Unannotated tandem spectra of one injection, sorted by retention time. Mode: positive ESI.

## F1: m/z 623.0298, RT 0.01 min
247.9336 13
287.9466 10
289.9503 10
291.9454 10
349.9642 14
352.9342 15
371.9673 10
391.9702 14
393.9673 18
395.9742 11
413.9763 17
415.9715 23
455.9888 26
475.9937 34
477.9882 35
498.0058 9
540.0057 100
541.0010 12
558.0153 30
595.5148 9
620.3581 11
623.0310 90

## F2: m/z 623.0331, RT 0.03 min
269.9300 11
289.9125 13
290.9247 15
303.0587 13
331.9627 22
333.9542 10
334.9309 19
351.9568 10
413.9817 24
415.9720 43
416.9489 19
455.9871 29
475.9918 23
477.9878 44
478.0643 11
478.9862 14
496.0081 13
540.0066 100
541.6923 15
558.0122 33
559.0200 20
623.0323 92

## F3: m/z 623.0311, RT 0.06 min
125.9893 9
204.9819 8
238.8153 10
248.0024 8
248.9836 10
311.9604 9
313.9834 10
331.9513 10
351.9590 14
353.9682 9
372.0108 10
393.9690 17
395.9615 11
404.8618 9
415.9694 15
418.9454 10
457.9839 13
466.8575 10
477.9892 28
540.0069 100
558.0165 33
623.0334 75

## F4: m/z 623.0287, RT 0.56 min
186.9685 9
221.1085 9
246.9843 11
248.9819 12
266.9635 9
289.9414 17
309.9520 10
331.9518 12
351.9565 16
373.9725 12
393.9703 23
395.9686 12
413.9755 11
414.9725 12
415.9680 11
475.9955 22
477.9885 42
540.0083 69
541.0063 21
558.0137 25
559.0178 15
623.0283 100

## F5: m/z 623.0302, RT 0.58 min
232.9231 18
269.9361 14
287.9408 13
289.9419 16
311.9385 13
312.0102 12
331.9527 31
349.9677 13
361.7646 12
391.9755 15
393.9739 27
412.2908 13
413.9792 24
415.9699 21
455.9866 36
475.9899 20
476.9806 14
477.9916 52
540.0068 85
541.0059 23
558.0130 37
623.0333 100

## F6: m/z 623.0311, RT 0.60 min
108.9969 9
115.9851 9
125.9938 14
136.0780 9
175.0924 9
204.9795 9
289.9447 14
309.9456 13
331.9561 15
336.9856 10
373.9547 10
393.9741 31
395.9739 14
413.9701 14
415.9660 25
475.9984 27
477.9886 43
540.0057 87
542.0104 10
558.0182 27
561.9901 9
623.0318 100

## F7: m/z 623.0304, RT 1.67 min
105.9839 17
204.9794 15
207.9968 15
267.9355 16
270.9243 17
287.9408 21
291.9367 18
351.9561 21
356.9674 14
393.9678 20
395.9538 19
413.9767 17
415.9761 23
455.9863 21
456.9937 18
457.9872 19
475.9983 33
477.9878 50
478.9731 16
540.0056 100
558.0214 39
623.0327 88

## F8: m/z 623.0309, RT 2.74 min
182.0732 12
237.1255 11
270.9704 14
289.9441 13
291.9310 14
292.9836 12
331.9522 16
351.9576 18
393.9726 36
412.0022 12
415.9760 11
429.7184 14
456.9903 12
475.9930 38
477.9817 35
504.7043 12
520.2017 12
540.0042 100
558.0213 35
559.0135 12
619.7145 12
623.0289 99

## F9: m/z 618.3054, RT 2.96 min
171.1120 17
194.0858 20
204.8373 18
243.1353 16
254.9230 21
267.9325 20
288.1146 16
331.9543 19
354.9345 16
370.9953 17
393.9709 22
415.9661 23
428.1992 17
455.9835 23
475.9900 40
479.4876 17
504.4008 16
527.4995 17
540.0045 100
540.0668 18
542.0668 17
558.0132 50

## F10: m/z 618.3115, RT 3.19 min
116.0698 40
124.0790 36
136.0818 49
154.0917 37
168.0187 49
169.1518 40
211.1354 38
227.0999 62
243.1414 46
246.9158 39
250.0901 44
266.8792 42
290.9298 37
330.9373 38
331.9471 40
343.1661 59
360.1407 41
475.9951 47
540.0095 100
558.0271 45
573.2379 38
602.0348 40

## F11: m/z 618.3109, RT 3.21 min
136.0734 29
158.1050 23
174.0156 24
227.1008 100
241.0906 23
246.0262 26
249.1614 35
301.1201 27
324.9185 24
342.1666 94
346.1478 23
354.0365 23
361.1409 25
393.9630 53
459.2346 26
475.2700 23
475.9975 47
477.9907 69
496.0023 23
540.0057 81
558.0132 24
570.0913 25

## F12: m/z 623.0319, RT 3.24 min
120.0927 17
290.9254 17
311.9413 19
331.9541 24
353.9495 21
393.9711 37
394.0390 16
395.8569 18
407.7105 16
413.9820 17
425.5174 20
433.5303 16
455.9839 22
457.9909 19
475.9977 18
477.9923 22
478.9838 18
485.0404 16
498.7247 17
540.0053 83
558.0175 29
623.0318 100

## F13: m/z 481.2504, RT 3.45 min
86.0995 23
110.0767 12
116.0729 11
139.0360 18
145.1066 12
177.0708 9
187.1046 10
187.1644 10
204.0080 12
230.0952 11
230.1224 13
252.0871 13
252.1202 100
253.1220 12
267.1294 11
276.1321 12
288.9959 12
310.8667 11
350.1835 12
364.1695 11
380.8462 10
467.1795 10

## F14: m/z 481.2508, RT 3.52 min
121.0859 12
139.0383 27
154.0794 11
184.0730 12
195.1396 15
200.0800 12
217.7929 14
252.1200 100
253.1234 31
254.1270 20
270.1791 11
275.0728 11
286.1072 11
304.0457 12
320.1173 11
326.0305 12
338.0960 11
372.1027 11
395.0663 13
414.1984 11
456.0371 14
479.2048 11

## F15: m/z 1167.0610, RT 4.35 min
246.0014 17
246.0640 100
247.0439 15
247.0650 15
341.0630 14
358.1516 11
386.1755 11
546.8442 9
570.9843 12
622.0127 9
654.9146 14
755.7701 11
787.0676 14
943.9867 23
944.9802 9
945.0269 12
956.8946 9
993.3491 15
993.9319 11
1030.1406 9
1037.6829 16
1040.8871 9

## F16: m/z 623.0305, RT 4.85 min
122.9655 17
193.1564 19
203.1026 19
248.9767 32
250.9113 20
285.1530 23
311.9525 19
312.9415 20
329.9458 20
393.9693 41
413.9703 19
415.9712 20
428.9934 26
455.9884 22
458.0015 19
475.9987 89
477.9890 51
538.6842 18
540.0063 71
558.0087 77
558.0497 20
623.0290 100

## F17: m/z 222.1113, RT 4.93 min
90.0485 7
90.9050 5
91.0662 10
91.0814 7
98.9761 8
115.0557 8
125.0418 6
128.0561 4
130.0410 5
135.0481 4
140.0604 6
152.0567 7
153.0460 5
156.0372 6
163.0724 9
164.9843 7
170.0552 8
171.0573 7
178.0349 5
179.0613 100
197.0723 11
207.0527 18

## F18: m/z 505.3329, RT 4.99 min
87.0520 16
122.0261 12
132.9863 10
138.9101 13
143.0712 13
163.0750 11
169.0226 15
178.9432 13
197.1664 13
228.0224 11
269.1150 11
316.2382 12
317.1721 12
323.9520 11
324.1202 11
359.2511 12
363.1348 10
375.2344 10
382.0421 12
396.0112 15
447.3469 15
505.3365 100

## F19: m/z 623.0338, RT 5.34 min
132.9910 10
210.9220 10
251.0628 10
268.9229 9
269.9521 10
287.9395 16
310.9302 11
329.9617 19
371.9688 11
393.6811 10
393.9709 14
413.0547 12
413.9746 14
415.9712 24
422.8158 11
455.9910 28
475.9897 21
477.9933 51
501.4413 10
540.0066 100
558.0142 32
623.0276 44

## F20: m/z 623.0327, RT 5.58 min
225.1293 16
227.9626 15
234.1751 16
288.9895 14
290.0031 15
331.9692 15
340.1354 14
351.9579 22
353.9507 13
393.9651 15
413.9776 20
414.0208 17
457.9892 14
475.9933 24
477.9937 36
507.6926 14
517.0697 14
540.0046 66
558.0139 26
619.3937 15
621.4183 96
623.0286 100

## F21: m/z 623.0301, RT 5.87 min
168.0033 11
216.1502 10
282.2762 16
289.9394 10
309.9491 16
323.1617 10
331.9553 16
393.0733 12
393.9774 15
395.9635 12
415.9646 11
416.0166 11
431.9835 11
455.9853 20
477.9882 20
540.0054 74
558.0216 47
559.0192 12
581.2231 11
602.0158 11
621.4376 13
623.0299 100

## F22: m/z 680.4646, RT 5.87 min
116.9870 37
120.0818 42
141.1352 41
173.0781 50
233.1780 51
252.2857 50
257.9821 37
266.1912 42
270.1594 45
281.1557 48
312.8746 48
384.3416 44
415.0846 44
453.1967 42
458.7492 51
488.1579 53
495.1794 45
552.2870 52
572.6240 47
603.1011 48
622.0275 85
680.4654 100

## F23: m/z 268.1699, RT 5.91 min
98.9880 13
110.1018 13
120.0437 16
130.0628 13
158.0640 16
159.0679 69
160.0375 15
170.0631 29
172.0786 52
173.0810 24
177.0433 36
182.0974 13
183.0688 33
183.1020 18
184.0724 42
185.0878 13
196.0770 41
197.0877 13
210.0931 100
211.0947 34
212.1017 14
225.1111 14

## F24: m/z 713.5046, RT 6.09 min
113.9624 3
120.9678 2
121.1014 2
227.9744 2
247.3096 2
280.2596 3
281.2733 2
282.2781 17
283.2825 5
297.2884 6
298.2894 2
299.3052 100
299.6778 2
300.3080 25
301.3103 5
378.9788 2
437.1914 3
439.1901 2
440.7620 2
478.0610 2
566.2065 3
576.0448 2

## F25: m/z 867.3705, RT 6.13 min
168.9891 5
179.9578 6
281.1026 5
292.3614 7
336.7889 7
437.1986 12
438.2002 8
452.9986 5
453.1685 100
453.3456 6
454.1703 40
454.2333 5
454.2709 7
455.0437 6
455.1753 18
456.1649 10
483.0725 7
551.1436 5
644.3714 5
658.6339 6
835.3917 5
863.6065 6

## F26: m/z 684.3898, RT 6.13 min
136.0735 7
142.0128 8
186.0782 10
241.2545 8
268.1707 27
268.2354 9
269.0336 8
269.1787 13
270.1855 100
271.0229 11
271.1890 35
276.1620 9
376.9886 7
437.1919 43
438.2020 11
558.9598 8
565.1622 7
582.0098 7
590.1523 7
591.0073 8
625.2845 9
682.3256 8

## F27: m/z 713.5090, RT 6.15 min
112.1512 4
114.1090 4
117.0952 5
175.1288 4
184.0717 6
214.1473 4
223.1055 4
246.9535 5
280.2671 11
281.2626 6
282.2816 31
283.1026 5
283.2793 6
287.1944 4
297.2912 11
298.2734 4
299.3069 100
300.3065 33
312.1827 4
316.1429 4
415.2106 4
437.1893 6

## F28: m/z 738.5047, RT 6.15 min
234.0898 15
272.1597 16
274.1342 16
280.1071 16
291.2036 16
325.1591 15
351.1777 16
402.2383 17
437.1913 100
437.2276 25
438.1959 20
441.0544 16
453.1764 16
485.0626 17
489.1779 16
554.0221 16
622.2859 16
627.0306 16
644.0032 16
679.3019 15
723.4123 23
738.5020 51

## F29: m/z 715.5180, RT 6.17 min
117.0925 12
143.1141 12
171.9165 13
173.1123 9
211.2048 12
247.0596 9
280.2677 12
282.2791 9
283.2847 17
284.9350 9
298.2883 10
299.3056 100
300.3066 29
302.3083 10
352.9829 11
413.9356 14
437.1951 10
448.8535 9
469.2745 10
547.0352 11
638.0894 12
650.9378 12

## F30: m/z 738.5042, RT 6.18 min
168.1348 19
202.0503 20
203.0659 17
221.0142 19
306.2891 24
317.1262 23
323.3071 32
324.3031 25
332.1537 20
365.0921 20
391.1488 28
419.2628 27
437.1918 100
437.2885 19
438.1911 59
440.1739 22
440.8831 18
528.7194 18
560.3330 19
597.4764 22
648.9411 22
738.5095 97

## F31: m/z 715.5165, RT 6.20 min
115.0750 13
117.0916 20
133.0161 11
135.0829 13
164.9998 12
175.1356 18
201.1104 16
233.1721 12
270.2184 15
282.2823 40
283.2908 14
283.3199 13
286.2115 11
292.3410 11
299.3025 100
300.3143 11
325.1446 12
366.9784 12
382.9830 11
453.1847 15
652.9628 11
712.4401 12

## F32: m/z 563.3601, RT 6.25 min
140.9394 11
183.1182 13
191.1807 11
209.0466 12
220.2789 16
226.9581 11
251.1193 10
272.2022 12
273.1969 13
288.1991 12
292.1627 27
294.1825 100
310.1803 11
314.9388 11
318.8667 10
346.9586 10
357.1481 11
389.2248 11
454.3281 10
469.9896 13
470.1189 11
488.0660 10

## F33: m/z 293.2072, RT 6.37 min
104.0445 10
117.0795 13
130.0660 33
159.0678 100
160.0744 22
168.0806 13
170.0579 14
172.0745 14
177.0734 11
183.0697 21
184.0780 33
185.0988 13
186.0863 12
196.0773 23
197.0826 14
198.0923 36
198.1305 12
199.0886 9
210.0881 27
212.0520 9
224.1068 20
225.0812 11

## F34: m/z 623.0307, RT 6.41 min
123.9992 15
274.2193 14
291.9325 25
309.9541 15
331.9515 20
349.9771 16
351.9554 40
353.9515 26
371.9643 21
393.9726 15
413.9799 14
416.9569 24
455.9934 30
475.9927 28
477.9871 48
478.9886 17
521.0314 15
540.0056 80
541.0096 19
558.0118 48
621.4177 14
623.0292 100

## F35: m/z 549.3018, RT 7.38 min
104.9918 12
149.0141 6
182.0786 6
215.1024 7
223.0906 7
233.1092 26
233.1691 9
234.1247 8
237.1134 7
247.2033 5
251.1224 6
255.1167 7
283.2095 6
285.2236 8
335.1164 7
379.1681 100
380.1735 29
403.2435 7
410.2955 6
494.0214 6
547.3774 6
549.3055 11

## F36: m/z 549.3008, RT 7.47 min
104.9910 8
202.1151 8
215.1052 7
217.2505 8
233.1136 21
239.2331 7
264.2618 9
286.1710 7
288.1925 8
341.2944 7
347.2251 7
347.8402 7
363.3051 8
378.3211 7
379.1690 100
380.1768 32
380.2296 8
400.1954 9
415.4169 7
479.3657 8
487.2829 10
488.2810 8

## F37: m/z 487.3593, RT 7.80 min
133.0848 14
173.0781 10
180.1497 9
184.0715 8
185.0788 10
187.1888 12
198.1332 12
235.1339 8
244.8678 8
254.0286 9
263.1545 10
310.6774 8
327.1295 10
355.2419 8
356.2017 8
368.2931 10
371.2439 11
389.0479 10
459.4263 8
471.3217 10
474.2349 12
487.3578 100

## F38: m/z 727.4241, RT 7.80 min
104.9937 12
164.9945 12
185.1140 11
224.8873 14
315.1019 34
343.2213 30
389.0127 12
398.2173 12
435.3076 50
436.3126 26
449.7505 13
503.2381 18
542.4882 12
543.5512 16
553.3260 12
557.2900 12
581.3674 19
639.0482 12
666.4815 27
667.4754 12
673.0620 13
727.4223 100

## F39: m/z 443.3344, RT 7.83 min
85.0660 13
102.0912 9
105.0732 10
132.0092 12
144.8935 10
148.0619 11
163.1460 10
165.1657 11
212.1620 10
214.0918 8
227.1346 10
264.2650 14
283.2555 16
321.2313 13
343.3428 10
355.2532 12
364.3022 12
399.2256 10
419.2217 10
440.4106 14
441.4142 12
443.3321 100

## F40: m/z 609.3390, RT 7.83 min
133.0940 7
137.0374 5
184.0766 5
210.1054 6
277.2231 6
311.2523 5
321.2348 9
324.2381 6
351.2407 6
353.2702 5
357.0539 8
361.0957 8
367.2905 6
369.3582 6
391.3254 6
426.4116 6
454.0269 8
482.3646 6
511.2228 7
511.3262 7
575.3052 6
609.3393 100

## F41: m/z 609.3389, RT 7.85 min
86.1013 23
97.1044 15
127.1714 17
158.1376 12
178.1392 16
184.0770 14
223.0609 15
282.2769 13
321.2402 19
331.2195 15
332.9692 14
344.8364 12
369.3525 11
370.3639 12
380.9472 11
469.3734 12
512.2124 11
545.2836 11
606.3962 11
607.0916 15
607.3262 18
609.3394 100

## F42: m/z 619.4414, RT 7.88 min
167.9389 17
194.0830 23
200.9891 17
215.1227 18
250.9553 17
292.9223 21
321.2383 38
322.2428 41
322.2780 24
332.8893 23
336.9528 19
371.9683 19
392.3052 19
455.9826 35
457.9881 27
475.9874 17
477.9954 53
525.3720 18
539.9990 100
540.9968 23
558.0132 23
617.3842 20

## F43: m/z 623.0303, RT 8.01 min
125.9928 21
141.0975 24
191.9566 24
270.9607 24
290.9288 34
306.1847 20
329.9474 21
331.9539 42
348.0925 22
352.9343 30
393.9605 26
418.9657 19
439.1776 22
475.9833 45
477.9847 33
480.0059 20
495.9984 20
540.0060 100
558.0229 39
619.4279 46
620.0068 20
623.0290 84

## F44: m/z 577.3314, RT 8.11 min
74.0326 11
104.9938 16
132.0184 16
136.0549 12
149.0211 13
156.0919 20
165.0993 12
195.1090 13
234.1109 19
244.1312 10
279.1429 11
321.3240 11
323.1724 15
345.1575 13
379.1702 100
379.2253 11
380.1731 38
407.2014 39
407.2569 14
518.4169 12
575.2911 10
577.3284 15

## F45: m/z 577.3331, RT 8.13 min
147.0045 6
147.1202 6
150.0229 6
185.9970 6
221.1975 6
223.1026 6
227.1289 7
233.1115 7
234.1142 6
241.1527 6
242.2838 6
288.1924 11
321.2352 6
370.2187 6
379.1707 100
380.1749 29
407.2008 33
407.2814 6
408.2008 14
413.2768 8
575.4211 8
577.3379 8

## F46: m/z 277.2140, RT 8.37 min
92.1049 10
140.9842 10
143.0689 9
146.0609 17
147.0677 11
148.0741 9
156.0870 10
171.0652 25
175.0625 100
175.0833 19
176.1452 9
178.0466 9
186.0918 11
188.0701 32
189.0785 12
201.1076 8
202.0868 24
207.0567 9
215.1024 13
219.0474 11
231.1156 10
275.1817 11

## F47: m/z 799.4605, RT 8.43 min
104.1056 13
136.0637 12
138.9031 10
164.9308 10
184.0739 100
185.0774 13
258.8162 10
299.2021 12
315.2315 10
347.0881 11
353.2644 52
354.2633 16
355.2759 12
397.3692 11
404.2180 10
469.3242 11
471.9998 11
472.2331 11
473.2185 13
473.2877 10
512.1899 10
602.5890 13

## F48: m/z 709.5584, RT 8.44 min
112.0837 4
171.1380 5
181.1554 5
184.0750 7
185.0756 4
199.1722 4
200.2121 4
213.0751 4
239.0948 4
254.1111 4
283.2930 4
344.4119 5
348.3149 4
353.2657 100
354.2694 19
355.2674 11
378.3317 8
379.2807 71
379.3541 5
380.2846 24
381.2876 8
707.5316 4

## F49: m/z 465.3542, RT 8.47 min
86.1051 14
116.1073 12
133.0919 10
151.1525 12
163.1412 10
165.1250 10
177.1106 12
200.0970 10
227.0751 11
233.0994 13
239.1566 14
264.1297 9
311.2945 10
312.2952 11
328.3231 10
337.1284 17
348.9018 11
352.2627 10
353.2708 10
368.3533 38
369.3587 16
465.3564 100

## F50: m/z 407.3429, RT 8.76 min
86.0977 13
117.0580 12
125.0023 16
125.0219 10
149.1281 9
150.0350 12
182.0854 20
183.0912 14
184.0741 34
185.0789 9
195.0869 14
196.1962 11
230.8769 14
238.7630 5
264.2695 18
265.2840 9
279.1197 8
342.8055 11
377.3243 6
379.6912 7
403.8304 6
407.3400 100

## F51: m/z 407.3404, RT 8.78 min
82.0715 11
86.0977 14
119.0841 13
125.0597 10
127.0393 15
138.0236 15
147.0093 10
147.0551 12
156.9948 12
178.1597 11
184.0753 17
185.0141 10
195.0675 13
195.0953 14
209.1127 10
319.3390 11
321.2031 10
325.1734 16
327.2306 12
347.2179 14
361.2585 10
407.3412 100

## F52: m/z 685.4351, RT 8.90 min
86.1032 10
164.9308 10
184.0715 14
191.1779 10
215.0527 8
217.0835 8
229.1283 10
307.1661 8
353.2824 7
367.2829 9
372.2943 9
402.3018 7
409.2652 7
425.7223 8
427.3439 7
439.1857 8
463.4403 7
465.3294 9
548.4770 7
553.3153 8
583.9148 9
685.4310 100

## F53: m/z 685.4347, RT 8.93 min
111.1156 7
112.8637 5
175.1345 11
184.0737 5
231.2152 6
285.8078 7
302.2009 6
311.2628 5
319.2215 5
337.1754 5
353.2786 5
371.2134 7
383.1500 5
391.2389 6
427.3151 6
459.2815 6
488.2633 6
496.2666 8
564.5235 5
593.3820 6
594.9955 5
685.4376 100

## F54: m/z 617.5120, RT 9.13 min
151.0619 42
184.0879 54
241.1495 50
265.0608 41
276.1223 43
291.1866 55
295.1142 42
334.9379 41
336.1800 51
336.3258 42
344.2942 47
415.9624 48
421.2311 45
455.9864 100
472.2160 46
477.9836 60
539.9975 63
559.0210 45
571.4835 80
615.4107 42
615.5767 61
617.5118 80

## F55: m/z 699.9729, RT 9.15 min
104.1096 8
115.0750 8
120.8673 7
167.0822 7
184.0745 100
233.1738 11
242.2870 7
243.2931 7
244.1723 8
247.2470 7
260.1643 9
264.1326 7
292.2176 8
302.7023 9
408.3329 8
455.3055 9
503.3058 8
557.3582 8
563.4996 18
605.5606 11
627.4882 8
641.1759 8

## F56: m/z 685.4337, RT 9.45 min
133.0849 7
184.0770 9
197.0827 7
219.1268 8
228.7765 8
233.1903 8
242.2837 7
260.1611 18
283.2831 7
320.2240 7
342.7687 8
355.3134 7
387.1959 7
409.2091 7
496.2702 7
508.3731 7
603.3896 9
641.3573 7
645.6284 9
665.4730 8
683.4399 10
685.4346 100

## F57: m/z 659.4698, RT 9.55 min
87.0482 19
101.0994 23
117.0903 20
142.0719 17
156.0819 23
194.0968 19
211.8725 20
227.1377 17
228.1244 18
265.2677 18
313.2891 18
317.2180 20
341.2062 18
437.2424 22
439.2033 23
495.2628 61
511.2498 18
551.3301 23
607.3926 28
624.6032 17
657.4095 26
659.4657 100

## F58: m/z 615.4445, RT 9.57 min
130.0478 12
133.0894 11
161.0177 14
175.1318 10
210.1140 15
255.1196 14
258.8512 10
276.1683 14
287.9120 13
301.1995 11
311.2943 11
313.2720 10
314.1663 11
317.0869 12
336.1431 16
339.2957 10
385.1720 15
511.3081 10
584.9430 11
613.3569 10
613.3962 12
615.4417 100

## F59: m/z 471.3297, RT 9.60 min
80.9516 20
119.0992 9
145.1017 18
149.0650 19
187.1100 9
197.0882 19
198.1613 13
220.0871 17
249.1542 16
251.1601 8
313.1948 12
350.2914 11
372.2982 12
398.3286 13
401.3893 20
408.3167 18
413.3249 15
427.2947 11
468.3231 15
469.2872 10
469.3569 19
471.3258 100

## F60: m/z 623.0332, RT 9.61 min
95.0856 10
212.1303 12
271.1898 11
292.9169 11
309.9550 13
311.9528 18
331.9540 12
391.9736 20
393.9760 16
413.9821 11
415.9722 14
432.7857 10
434.0005 11
455.9912 30
457.9806 17
475.9944 21
477.9913 28
540.0060 62
558.0153 10
620.3995 12
620.4542 12
623.0293 100

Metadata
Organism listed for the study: Homo sapiens
Instrument: maXis
Preparation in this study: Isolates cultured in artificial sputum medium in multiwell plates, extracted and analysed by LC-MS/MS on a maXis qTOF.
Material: culture
Medium: artificial sputum medium
Project: CF Strains ASM Media
Keywords: Cystic Fibrosis, isolates, pathogen
